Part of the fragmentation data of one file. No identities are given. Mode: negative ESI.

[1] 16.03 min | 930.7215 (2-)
    132.7539 [14]
    157.5094 [16]
    176.9361 [26]
    194.9467 [53]
    216.9295 [27]
    378.5477 [23]
    544.7614 [27]
    587.7998 [100]
    600.7111 [32]
    680.6891 [28]
    734.7214 [40]
    828.6340 [29]
    980.6506 [36]

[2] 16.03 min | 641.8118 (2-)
    89.5631 [8]
    90.5255 [9]
    96.8690 [10]
    96.9699 [70]
    112.6269 [7]
    129.2723 [7]
    137.1659 [8]
    176.9363 [61]
    189.6889 [9]
    194.9470 [100]
    216.9284 [17]
    363.2628 [10]
    405.1872 [9]
    544.7544 [19]
    562.7664 [18]
    580.7736 [16]
    598.7910 [60]
    696.7644 [49]
    920.6060 [10]
    1067.5850 [10]

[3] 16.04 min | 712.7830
    51.9391 [7]
    78.9587 [11]
    96.9696 [100]
    111.9893 [8]
    176.9362 [43]
    194.9470 [61]
    216.9296 [16]
    443.2905 [10]
    468.3841 [10]
    614.3289 [10]
    673.9194 [10]

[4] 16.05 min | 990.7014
    96.9698 [42]
    108.9022 [18]
    176.9371 [27]
    194.9466 [23]
    216.9271 [23]
    249.8245 [17]
    264.3128 [22]
    544.7546 [25]
    580.7837 [31]
    598.7902 [100]
    968.8644 [25]

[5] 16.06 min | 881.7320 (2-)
    153.6114 [13]
    175.4815 [15]
    176.9357 [33]
    179.2488 [15]
    181.4535 [13]
    194.9465 [100]
    198.9173 [24]
    201.0733 [14]
    216.9279 [35]
    228.5280 [15]
    360.3515 [21]
    535.9754 [26]
    548.3072 [27]
    587.7905 [35]
    746.4391 [23]
    828.6359 [28]
    980.6454 [31]
    1325.3682 [35]
    1762.1802 [31]

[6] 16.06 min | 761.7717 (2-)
    105.9557 [11]
    115.9600 [10]
    156.2344 [10]
    176.9362 [68]
    191.7841 [12]
    194.9472 [100]
    362.2340 [13]
    574.7092 [12]
    704.7134 [17]
    740.7314 [21]
    820.7079 [15]
    838.7127 [83]
    1286.3241 [16]

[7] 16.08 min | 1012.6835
    96.9694 [44]
    174.9250 [26]
    198.9168 [31]
    208.8297 [28]
    225.7971 [26]
    367.4020 [29]
    584.7470 [100]
    620.7709 [36]
    804.4400 [31]

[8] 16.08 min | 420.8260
    80.9648 [100]
    93.9516 [37]
    132.0419 [39]
    133.1159 [38]
    318.1823 [53]

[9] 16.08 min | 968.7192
    81.1049 [20]
    85.0953 [19]
    96.9697 [21]
    97.9733 [21]
    134.9460 [21]
    176.9358 [22]
    194.9464 [100]
    255.9035 [21]
    460.8175 [44]
    478.8292 [41]
    576.8057 [99]

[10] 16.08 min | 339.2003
    96.9698 [5]
    104.8633 [2]
    131.8622 [2]
    200.9225 [3]
    302.8693 [3]
    339.2002 [100]

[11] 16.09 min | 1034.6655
    73.1915 [36]
    82.2600 [34]
    91.3172 [100]
    93.8348 [36]
    106.4559 [47]
    117.7783 [39]
    188.6220 [38]
    523.2619 [52]
    668.6814 [56]
    747.5436 [44]

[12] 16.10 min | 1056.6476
    96.9694 [79]
    109.0437 [70]
    158.0113 [63]
    446.7403 [67]
    625.2611 [76]
    691.8474 [94]
    708.6797 [100]
    742.2807 [72]
    790.7250 [78]
    938.9229 [77]
    965.5338 [85]

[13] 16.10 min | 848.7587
    59.0785 [13]
    88.9765 [13]
    96.9700 [54]
    102.0931 [15]
    194.9471 [73]
    195.8826 [13]
    211.7806 [14]
    229.9342 [15]
    310.3242 [15]
    420.8285 [18]
    438.8366 [26]
    456.8445 [100]

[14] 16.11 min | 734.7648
    96.9698 [100]
    176.9359 [15]
    194.9458 [18]
    216.9286 [20]
    403.1595 [11]
    460.7727 [11]
    577.9263 [11]
    582.2280 [11]
    653.6652 [13]

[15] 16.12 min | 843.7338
    78.9581 [19]
    96.9699 [100]
    137.9213 [14]
    176.9363 [24]
    194.9466 [15]
    198.9181 [23]
    216.9288 [24]
    243.0119 [14]
    270.7687 [15]
    289.2664 [14]
    330.0310 [18]
    459.4428 [15]
    643.4482 [17]

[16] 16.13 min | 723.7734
    65.0668 [8]
    78.9587 [11]
    96.9697 [100]
    118.9813 [10]
    176.9361 [59]
    194.9466 [53]
    198.9184 [10]
    216.9285 [15]
    283.8402 [10]
    340.7122 [10]
    420.4188 [11]
    554.6289 [11]
    700.3347 [16]

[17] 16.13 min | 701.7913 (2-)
    96.9698 [85]
    98.1529 [9]
    98.3270 [8]
    98.7223 [8]
    111.2219 [9]
    111.5307 [7]
    159.5101 [11]
    176.9362 [55]
    194.9466 [100]
    216.9293 [15]
    223.3035 [9]
    535.7658 [12]
    576.8027 [12]
    584.7455 [17]
    602.7559 [20]
    620.7698 [15]
    718.7470 [70]
    816.7255 [21]
    970.0757 [13]

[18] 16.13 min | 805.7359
    96.9697 [100]
    176.9369 [19]
    283.8331 [21]
    347.0037 [18]
    390.4193 [22]
    459.8305 [20]
    730.6390 [20]

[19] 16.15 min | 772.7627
    78.9589 [8]
    84.0700 [6]
    96.9696 [56]
    128.9234 [7]
    176.9363 [28]
    194.9468 [34]
    216.9283 [14]
    318.8786 [8]
    424.7969 [34]
    442.8080 [100]
    457.0627 [7]
    460.8185 [76]
    478.8293 [74]
    504.7636 [8]
    522.7736 [14]
    540.7800 [9]
    558.7923 [15]
    576.8043 [28]

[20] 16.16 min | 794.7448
    70.9291 [10]
    78.9586 [16]
    96.9695 [72]
    137.0295 [10]
    198.9182 [18]
    216.9297 [14]
    464.7897 [25]
    526.7458 [72]
    544.7561 [100]
    557.3386 [13]
    562.6914 [15]
    562.7694 [67]
    580.7783 [61]
    598.7864 [18]
    673.5710 [13]

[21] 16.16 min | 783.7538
    56.0374 [10]
    88.0595 [9]
    96.9696 [100]
    176.1142 [11]
    176.9361 [51]
    194.9464 [28]
    198.9190 [13]
    216.9288 [16]
    242.1728 [12]
    590.0558 [14]

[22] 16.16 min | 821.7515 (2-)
    115.4268 [6]
    124.1387 [7]
    152.4958 [8]
    166.7993 [9]
    176.9359 [47]
    194.9469 [100]
    198.9185 [14]
    216.9285 [25]
    285.6587 [11]
    726.6867 [21]
    762.7178 [19]
    860.6898 [55]
    958.6635 [65]
    1138.8512 [16]

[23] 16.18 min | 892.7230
    96.9696 [77]
    119.1083 [14]
    176.9365 [25]
    194.9469 [25]
    216.9278 [19]
    500.8123 [17]
    526.7447 [22]
    544.7540 [88]
    562.7695 [21]
    580.7748 [52]
    598.7871 [100]

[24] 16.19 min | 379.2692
    91.3166 [100]
    99.8411 [20]
    155.5625 [21]
    261.7982 [21]

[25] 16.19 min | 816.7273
    78.9587 [32]
    96.9696 [100]
    194.9467 [28]
    293.2203 [29]
    566.7393 [59]
    584.7497 [61]
    767.0551 [27]

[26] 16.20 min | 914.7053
    96.9696 [100]
    101.1005 [19]
    110.9443 [16]
    112.0216 [19]
    176.9353 [30]
    198.9178 [34]
    216.9285 [29]
    302.9659 [19]
    388.3461 [17]
    564.8788 [24]
    566.7393 [88]
    584.7482 [31]
    602.7572 [43]
    628.7005 [20]
    646.6987 [27]

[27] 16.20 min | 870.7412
    78.9587 [24]
    83.9648 [18]
    96.9697 [71]
    128.0766 [20]
    176.9365 [32]
    194.9472 [45]
    216.9295 [27]
    308.7188 [19]
    339.3036 [18]
    342.2820 [19]
    442.8074 [80]
    460.4381 [20]
    460.8173 [94]
    478.8315 [41]
    566.2447 [23]
    576.8074 [100]
    746.7901 [25]

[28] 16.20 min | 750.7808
    65.0123 [6]
    94.0346 [7]
    96.9697 [51]
    100.0503 [9]
    103.8501 [8]
    114.9574 [7]
    176.9352 [31]
    191.8430 [9]
    194.9466 [57]
    216.9283 [35]
    318.8786 [17]
    325.6703 [9]
    336.8894 [17]
    402.3636 [8]
    420.8246 [65]
    438.8363 [58]
    456.8466 [100]
    543.3057 [8]
    561.4429 [10]

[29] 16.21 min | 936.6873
    96.9692 [34]
    102.9753 [23]
    176.9357 [29]
    440.9329 [28]
    533.7806 [31]
    650.6768 [100]
    668.6919 [37]
    686.7021 [48]

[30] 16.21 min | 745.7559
    78.9589 [11]
    96.9696 [100]
    176.9363 [17]
    198.9192 [22]
    201.2063 [10]
    208.0608 [9]
    216.9294 [9]
    316.6779 [10]
    413.1141 [11]
    543.9453 [10]

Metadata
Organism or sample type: Homo sapiens
Mass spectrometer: Thermo Q Exactive Orbitrap
Method: negative polarity, reversed-phase C18
Extract: butanol-methanol (1:1)
Material: LNCaP AI cells
Strain: LNCaP AI
Sample: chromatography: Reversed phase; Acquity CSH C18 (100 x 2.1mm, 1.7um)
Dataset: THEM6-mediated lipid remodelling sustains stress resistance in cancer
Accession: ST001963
